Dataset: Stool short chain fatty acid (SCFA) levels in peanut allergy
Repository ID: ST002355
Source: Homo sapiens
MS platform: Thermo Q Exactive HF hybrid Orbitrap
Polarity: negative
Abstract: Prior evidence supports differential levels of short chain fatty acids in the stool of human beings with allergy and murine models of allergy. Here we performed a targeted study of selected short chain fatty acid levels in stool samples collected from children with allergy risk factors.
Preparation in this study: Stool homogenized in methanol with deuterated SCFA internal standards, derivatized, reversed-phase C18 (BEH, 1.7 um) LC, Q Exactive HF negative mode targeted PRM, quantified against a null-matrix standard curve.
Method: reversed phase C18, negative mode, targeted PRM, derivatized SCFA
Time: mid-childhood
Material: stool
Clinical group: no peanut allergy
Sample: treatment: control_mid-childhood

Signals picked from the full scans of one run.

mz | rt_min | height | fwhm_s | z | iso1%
219.9233 | 5.47 | 6.9e3 | 3 | - | -
256.9555 | 5.47 | 6.5e3 | 2 | - | -
282.0268 | 5.47 | 5.7e3 | 2 | - | -
324.9542 | 5.47 | 7.8e3 | 2 | - | -
281.0259 | 5.47 | 6.6e3 | 5 | - | -
200.9330 | 5.47 | 5.8e3 | 7 | - | -
294.1103 | 5.48 | 1.3e4 | 3 | - | -
410.8133 | 5.48 | 6.5e3 | 14 | - | -
293.0592 | 5.49 | 8.3e3 | 4 | - | -
378.7794 | 5.49 | 6.2e3 | 4 | - | -
360.1057 | 5.49 | 9.2e3 | 3 | - | -
159.8862 | 5.49 | 7.9e3 | 16 | - | -
191.9308 | 5.49 | 7.2e3 | 6 | - | -
218.9886 | 5.49 | 7.1e3 | 15 | - | -
150.9337 | 5.49 | 6.5e3 | 3 | - | -
224.1283 | 5.50 | 8.3e3 | 2 | - | -
186.9140 | 5.50 | 6.5e3 | 24 | - | -
233.0045 | 5.50 | 6.3e3 | 5 | - | -
173.0814 | 5.50 | 2.1e4 | 22 | - | -
225.1074 | 5.50 | 7.5e3 | 11 | - | -
323.9012 | 5.50 | 5.9e3 | 9 | - | -
235.9906 | 5.51 | 2.1e4 | 3 | - | -
181.0381 | 5.51 | 1.5e4 | 9 | - | -
154.0139 | 5.51 | 8.2e3 | 5 | - | -
273.8850 | 5.51 | 7.8e3 | 2 | - | -
175.8868 | 5.51 | 7.7e3 | 4 | - | -
242.8749 | 5.51 | 7.7e3 | 7 | - | -
319.8102 | 5.51 | 6.6e3 | 11 | - | -
188.9072 | 5.51 | 6.0e3 | 10 | - | -
174.9970 | 5.51 | 7.3e3 | 3 | - | -
182.9769 | 5.51 | 6.2e3 | 9 | - | -
277.9366 | 5.51 | 6.0e3 | 5 | - | -
345.8649 | 5.52 | 6.4e3 | 9 | - | -
166.9262 | 5.52 | 5.7e3 | 5 | - | -
226.0470 | 5.52 | 5.7e3 | 3 | - | -
187.0384 | 5.52 | 5.8e3 | 5 | - | -
197.0566 | 5.53 | 6.0e3 | 8 | - | -
239.8874 | 5.53 | 5.8e3 | 2 | - | -
290.8543 | 5.53 | 5.6e3 | 4 | - | -
278.9304 | 5.53 | 2.3e4 | 8 | - | -
